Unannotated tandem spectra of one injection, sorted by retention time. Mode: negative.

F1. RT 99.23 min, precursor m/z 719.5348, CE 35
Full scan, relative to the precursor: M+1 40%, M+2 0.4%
Strong, 15-100%: 659.6016

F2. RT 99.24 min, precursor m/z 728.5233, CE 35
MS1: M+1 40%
Strong, 15-100%: 269.3126 279.2521 281.3004
Weak, 0-15%: 448.4020 462.4539 463.5352 466.3506

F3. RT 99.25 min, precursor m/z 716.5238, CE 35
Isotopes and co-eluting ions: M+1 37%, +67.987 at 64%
Strong, 15-100%: 253.2733 255.2909 283.3029 480.3459
Weak, 0-15%: 240.9988 279.2143 354.1180 419.3521 432.1971 434.2482 446.9464 450.2214 452.4134 460.5294 629.8118 663.3118 669.4690 680.4619 681.2162 697.6300 699.0595 699.7237

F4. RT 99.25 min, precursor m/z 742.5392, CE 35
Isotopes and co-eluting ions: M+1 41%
Strong, 15-100%: 279.2526 281.2823 282.2993
Weak, 0-15%: 255.1887 460.2250 478.4257 479.3581 480.5272 697.6898 725.4401

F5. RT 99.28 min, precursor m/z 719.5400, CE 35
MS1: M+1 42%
Strong, 15-100%: 659.5837

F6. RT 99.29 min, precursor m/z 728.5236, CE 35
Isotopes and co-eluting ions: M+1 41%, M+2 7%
Strong, 15-100%: 269.2438 279.2787 466.4157
Weak, 0-15%: 267.2614 448.4999 458.3719 462.4487 463.4128 464.4801 476.3549 478.2009 626.1502 646.4017 660.8047 675.9757 681.7488 682.6163 710.2659

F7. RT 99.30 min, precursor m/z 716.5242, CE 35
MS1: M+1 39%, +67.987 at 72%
Strong, 15-100%: 253.2599 281.3453 283.3370 480.3646 680.4847
Weak, 0-15%: 256.3241 279.3228 284.2018 382.9182 450.4333 452.3001 461.3512 462.6595 478.1620 653.4637 662.8431 663.6291 669.7040 670.5132 681.6215 684.9078 697.9319

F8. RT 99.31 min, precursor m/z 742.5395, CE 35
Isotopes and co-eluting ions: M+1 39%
Strong, 15-100%: 279.2805 281.3098 282.3517
Weak, 0-15%: 254.9227 280.2975 283.3333 284.2377 307.2775 308.3586 460.2263 478.2709 479.3710 480.2711 697.7495 725.6012

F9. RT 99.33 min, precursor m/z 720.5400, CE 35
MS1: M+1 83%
Strong, 15-100%: 659.5984 660.6995

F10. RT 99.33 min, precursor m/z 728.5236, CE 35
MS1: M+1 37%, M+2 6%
Strong, 15-100%: 279.3249 281.3158
Weak, 0-15%: 282.3201 293.2259 445.4496 448.2667 462.3652 463.5446 464.4843 466.3178 476.0879 478.5193 682.5153 713.8865

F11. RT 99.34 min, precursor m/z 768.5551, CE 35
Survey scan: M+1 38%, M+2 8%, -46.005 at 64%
Strong, 15-100%: 283.2870 305.3032 480.1028
Weak, 0-15%: 254.1555 279.2145 309.3808 380.4130 462.4096 478.4422 480.7711 484.4918 550.1099 663.7675 700.5315 718.7330 730.3928 734.7455 744.3950

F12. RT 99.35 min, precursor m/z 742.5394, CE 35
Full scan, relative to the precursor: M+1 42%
Strong, 15-100%: 279.2646 281.3195
Weak, 0-15%: 255.2498 256.7751 283.3297 284.3333 413.2543 460.4819 478.3947 479.3842 481.6608 707.7574 725.5862

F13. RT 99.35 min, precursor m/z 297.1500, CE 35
Strong, 15-100%: 182.9845 253.2568 279.2795
Weak, 0-15%: 169.9579 184.0482 196.9839 198.0046 211.0701 212.0429 225.2661 226.1368 239.1300 240.1556

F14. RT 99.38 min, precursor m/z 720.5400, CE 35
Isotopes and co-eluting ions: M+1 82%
Strong, 15-100%: 659.6169 660.5599

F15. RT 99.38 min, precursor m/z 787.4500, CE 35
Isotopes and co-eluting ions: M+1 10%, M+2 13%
Strong, 15-100%: 456.2647 457.3561
Weak, 0-15%: 441.2548 454.2482 455.2670 699.3159 748.5925 749.7314 750.5419 751.5518

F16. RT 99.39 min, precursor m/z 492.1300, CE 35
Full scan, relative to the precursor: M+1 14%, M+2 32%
Strong, 15-100%: 454.2346 455.2539 456.2397
Weak, 0-15%: 473.3756

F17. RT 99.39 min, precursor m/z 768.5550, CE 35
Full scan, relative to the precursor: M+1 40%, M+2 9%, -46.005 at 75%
Strong, 15-100%: 283.3400 305.3492 307.3609
Weak, 0-15%: 253.2251 279.1483 422.0799 454.3019 478.3859 480.3831 481.6783 486.5453 504.2493 515.2648 516.4149 535.3948 577.6108 590.2230 662.9133 678.8068 700.6033 722.2283 732.5215

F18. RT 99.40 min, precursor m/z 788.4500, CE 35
Strong, 15-100%: 456.2168 457.2408 458.2806 749.5198 750.5357 751.5610
Weak, 0-15%: 440.2891 441.4231 442.7305 454.2552 455.4816 700.1682 719.4900 728.7210 729.7510 741.9584 742.5817 752.5503 769.7794 770.5229 771.6907

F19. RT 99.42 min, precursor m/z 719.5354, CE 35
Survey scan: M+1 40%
Strong, 15-100%: 659.5994 660.5769

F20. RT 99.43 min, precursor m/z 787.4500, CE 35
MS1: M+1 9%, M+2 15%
Strong, 15-100%: 455.3145 456.2275 457.3181
Weak, 0-15%: 441.3780 442.2831 454.2140 698.8299 699.6307 728.1592 748.5447 749.6979 750.6696 751.6004

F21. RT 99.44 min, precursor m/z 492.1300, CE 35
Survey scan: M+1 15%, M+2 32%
Strong, 15-100%: 454.2193 455.2459 456.2596
Weak, 0-15%: 449.0508 457.2956 473.2240 475.3734 477.1771

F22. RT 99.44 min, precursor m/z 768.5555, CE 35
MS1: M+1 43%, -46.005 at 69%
Strong, 15-100%: 283.3142 305.3090 307.3394
Weak, 0-15%: 278.8841 306.1186 462.4868 479.2328 480.3816 502.4970 504.3669 514.2322 515.2609 516.3313 521.2593 568.6151 700.6206 718.3506 722.6770 724.0517 732.6349 750.1929 753.4651

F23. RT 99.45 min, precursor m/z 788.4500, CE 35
Strong, 15-100%: 456.1602 457.2211 458.2839 750.6791
Weak, 0-15%: 391.9996 417.3408 442.2680 454.3883 697.7646 699.1631 700.3858 719.4988 727.4072 728.5606 729.9130 738.5265 741.5137 742.5392 749.6034 751.7025 752.5671 771.7750

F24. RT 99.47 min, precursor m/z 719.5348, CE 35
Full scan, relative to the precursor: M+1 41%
Strong, 15-100%: 659.9335 660.6334 661.6243
Weak, 0-15%: 703.4984

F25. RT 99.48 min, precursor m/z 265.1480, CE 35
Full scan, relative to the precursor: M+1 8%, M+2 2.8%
Strong, 15-100%: 113.0976 178.2066 182.8895 197.0042 206.9832 208.1519 220.1663 221.1251 223.1426 237.1983 247.0241
Weak, 0-15%: 110.8666

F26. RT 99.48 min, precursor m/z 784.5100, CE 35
Strong, 15-100%: 454.1745 697.5217 748.5173
Weak, 0-15%: 279.2915 415.2993 417.3878 419.3636 435.3409 437.3232 439.2631 452.1878 696.7298 716.5725

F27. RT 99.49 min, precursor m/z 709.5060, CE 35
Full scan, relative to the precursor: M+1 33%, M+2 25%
Strong, 15-100%: 659.5991
Weak, 0-15%: 387.2899 648.5818 649.3204 665.2493

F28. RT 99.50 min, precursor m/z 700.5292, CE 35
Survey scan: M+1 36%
Strong, 15-100%: 418.3048 436.4705
Weak, 0-15%: 255.1082 431.2528 437.3303 438.2006 444.3596 447.5246 449.2493 454.2396 461.4533 479.1266 600.8372 638.0881 653.8646 654.7839 656.8194 657.4871 664.4301 682.5983 683.6663 685.5948

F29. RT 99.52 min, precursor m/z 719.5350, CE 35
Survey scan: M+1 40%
Strong, 15-100%: 660.6097 661.5986
Weak, 0-15%: 659.7944 662.4365 682.6279

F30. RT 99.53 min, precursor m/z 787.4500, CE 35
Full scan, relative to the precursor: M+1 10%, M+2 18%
Strong, 15-100%: 456.2471 457.2711
Weak, 0-15%: 279.9891 441.1722 442.2632 454.2501 455.2015 699.4142 728.6518 748.5906 749.6385 750.5842 751.5127

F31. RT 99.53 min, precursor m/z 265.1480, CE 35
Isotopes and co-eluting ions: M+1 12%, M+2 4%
Strong, 15-100%: 177.2257 220.9723 223.0305 237.2334 247.0972
Weak, 0-15%: 80.9805 82.9399 108.9583 151.1343 163.0608 166.0711 178.9340 182.9721 197.1835 209.1205 219.0102 221.9116 247.7995

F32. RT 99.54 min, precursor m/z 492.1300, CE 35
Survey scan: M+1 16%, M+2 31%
Strong, 15-100%: 454.2001 455.4286 456.2578
Weak, 0-15%: 453.2055 457.2192 473.3551 474.2267 475.5079

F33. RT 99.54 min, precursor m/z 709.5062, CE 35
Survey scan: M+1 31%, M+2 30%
Strong, 15-100%: 659.5779
Weak, 0-15%: 648.8746

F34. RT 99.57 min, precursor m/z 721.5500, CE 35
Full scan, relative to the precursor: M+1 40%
Strong, 15-100%: 660.6227 661.6719
Weak, 0-15%: 659.6755

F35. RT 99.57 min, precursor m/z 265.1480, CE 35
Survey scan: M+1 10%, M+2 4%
Strong, 15-100%: 80.0687 178.0604 193.2167 221.2043 223.1059 237.1524 247.0617
Weak, 0-15%: 92.8647 152.0004 181.0917 207.1955 219.0653 234.2875

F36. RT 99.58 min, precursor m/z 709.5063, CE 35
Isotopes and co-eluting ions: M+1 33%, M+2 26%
Strong, 15-100%: 659.5748
Weak, 0-15%: 648.5366 649.6619

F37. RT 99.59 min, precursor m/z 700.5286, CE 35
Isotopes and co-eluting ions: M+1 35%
Strong, 15-100%: 255.2445 418.4460 436.3526
Weak, 0-15%: 267.2954 279.3203 417.2748 429.3375 434.6909 437.4306 447.4470 454.4977 462.4965 569.1760 648.3168 654.8157 655.5137 656.5974 657.9263 664.3882 683.0648 683.8912 685.8272

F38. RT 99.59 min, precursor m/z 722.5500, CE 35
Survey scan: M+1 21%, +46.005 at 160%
Strong, 15-100%: 661.6163 662.7098

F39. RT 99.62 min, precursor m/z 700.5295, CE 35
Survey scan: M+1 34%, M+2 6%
Strong, 15-100%: 281.2479 436.4567
Weak, 0-15%: 279.2744 281.8536 375.3257 418.3911 447.0945 463.4841 654.5515 663.8395 665.1481 685.1791 685.8490

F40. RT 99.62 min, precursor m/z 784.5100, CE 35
Strong, 15-100%: 454.1962 697.5516 748.5999
Weak, 0-15%: 279.2417 283.3243 414.8364 415.5046 417.3979 419.2550 435.4716 439.2753 452.1979 696.7568 716.4855 747.8965 766.5970

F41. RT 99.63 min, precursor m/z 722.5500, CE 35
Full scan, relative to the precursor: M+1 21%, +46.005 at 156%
Strong, 15-100%: 661.6567 662.6259
Weak, 0-15%: 659.5744 660.9308

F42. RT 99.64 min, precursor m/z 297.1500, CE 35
Strong, 15-100%: 183.0413 253.2475
Weak, 0-15%: 169.9890 184.0812 197.0874 197.9656 212.0320 225.2499 226.1270 233.1435 237.2965 239.2117 254.0267 278.7755

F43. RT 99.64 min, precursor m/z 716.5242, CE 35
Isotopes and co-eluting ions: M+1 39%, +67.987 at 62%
Strong, 15-100%: 253.2366 281.2873 282.3332 283.2899 452.4517
Weak, 0-15%: 254.2235 284.3142 295.0118 362.1773 434.3902 453.4733 462.1498 478.3793 480.2956 586.8700 648.9538 659.1783 663.8338 680.8188 682.6990 699.7737 700.7581

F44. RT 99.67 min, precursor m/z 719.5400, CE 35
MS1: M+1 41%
Strong, 15-100%: 659.5791
Weak, 0-15%: 682.6583

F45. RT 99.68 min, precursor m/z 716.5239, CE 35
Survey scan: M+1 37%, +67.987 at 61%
Strong, 15-100%: 253.2365 255.2641 281.2408 283.2981 480.3644
Weak, 0-15%: 450.4076 452.3705 460.5381 461.4402 462.3940 478.4198 599.4802 629.4653 664.6767 665.3770 669.8607 670.6309 680.4517 683.3884 697.6475 698.3052 714.6352

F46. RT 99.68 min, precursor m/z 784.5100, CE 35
Strong, 15-100%: 454.1960 748.5671
Weak, 0-15%: 439.2085 452.2159 696.9422 697.5914

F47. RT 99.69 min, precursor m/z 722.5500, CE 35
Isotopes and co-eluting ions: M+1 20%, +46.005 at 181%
Strong, 15-100%: 661.5915 662.6219
Weak, 0-15%: 686.4072

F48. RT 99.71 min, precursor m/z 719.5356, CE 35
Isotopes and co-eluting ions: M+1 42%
Strong, 15-100%: 659.6077
Weak, 0-15%: 660.4757 682.5258 683.5150

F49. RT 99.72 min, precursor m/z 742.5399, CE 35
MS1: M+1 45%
Strong, 15-100%: 279.3234 281.3517
Weak, 0-15%: 282.7192 412.4391 460.4685 478.3202 480.5041 696.4840 698.0337 724.4072

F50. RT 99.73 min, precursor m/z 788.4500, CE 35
Strong, 15-100%: 456.2496 457.2110 458.3030 751.5576
Weak, 0-15%: 442.3637 454.2682 455.3973 700.5259 719.4926 727.5951 742.7045 749.5654 750.5076 752.5720 769.8172

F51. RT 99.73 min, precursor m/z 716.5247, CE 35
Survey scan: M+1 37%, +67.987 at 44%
Strong, 15-100%: 253.3056 452.3920 480.3837 670.5297
Weak, 0-15%: 385.8428 434.4634 461.2001 462.4749 465.9054 468.2084 478.4380 535.6336 547.2033 549.7617 656.3918 665.6160 669.7241 680.5977 697.5579 698.6542 699.6631 700.5610

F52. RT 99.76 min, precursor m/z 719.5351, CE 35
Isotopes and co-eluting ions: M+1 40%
Strong, 15-100%: 659.6017
Weak, 0-15%: 682.6307

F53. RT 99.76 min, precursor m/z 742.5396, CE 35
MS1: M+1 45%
Strong, 15-100%: 281.2977
Weak, 0-15%: 283.3074 307.3529 412.3798 478.3733 480.4730

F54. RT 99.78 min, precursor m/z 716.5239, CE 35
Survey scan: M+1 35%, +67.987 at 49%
Strong, 15-100%: 255.2446 452.4022 478.4310 480.4244 680.5258
Weak, 0-15%: 386.0667 412.1143 418.8802 434.5150 460.2953 461.4867 462.6558 463.3008 467.4682 663.2015 663.9900 670.1379 672.5394 697.2885 698.4249 699.6334 700.4516

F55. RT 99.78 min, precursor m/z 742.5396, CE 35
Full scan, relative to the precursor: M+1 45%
Strong, 15-100%: 279.3312 281.3165 282.2221
Weak, 0-15%: 284.0781 307.2772 308.3654 413.2791 460.2570 461.4487 462.9232 478.3110 479.3777 480.2347 481.4641 697.8135 699.4877 707.3710 721.0518 725.7524

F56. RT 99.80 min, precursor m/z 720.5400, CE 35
Strong, 15-100%: 659.5902 660.6410
Weak, 0-15%: 683.4169

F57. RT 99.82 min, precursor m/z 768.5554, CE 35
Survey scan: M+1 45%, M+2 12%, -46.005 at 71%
Strong, 15-100%: 283.3469 305.3422 307.3741
Weak, 0-15%: 261.2593 332.8668 472.4617 480.3774 494.1841 502.4364 515.2405 534.6506 536.3963 612.7486 645.4322 657.8235 680.4588 700.4993 717.7523 722.1640 725.4109 750.6342 753.6740

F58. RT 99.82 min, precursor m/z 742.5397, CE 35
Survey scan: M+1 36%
Strong, 15-100%: 281.3504
Weak, 0-15%: 253.0586 308.1763 412.4006 413.0123 476.2382 477.8804 478.4922 479.5058 480.4875 481.4907 525.3870 559.7490 615.5195 629.3539 697.5782 707.7586 724.9066 725.5613

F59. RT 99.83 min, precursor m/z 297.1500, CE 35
Strong, 15-100%: 182.9925 253.2241 279.2966
Weak, 0-15%: 170.0746 184.0603 197.0837 198.0786 212.0956 225.2299 237.2818 239.2395 240.1467 254.2545

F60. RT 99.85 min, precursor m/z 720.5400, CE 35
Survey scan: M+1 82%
Strong, 15-100%: 659.6116 660.6902

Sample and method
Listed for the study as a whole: food metagenome, blank sample
Mass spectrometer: LTQ-FT (Thermo Fisher Scientific)
Sample: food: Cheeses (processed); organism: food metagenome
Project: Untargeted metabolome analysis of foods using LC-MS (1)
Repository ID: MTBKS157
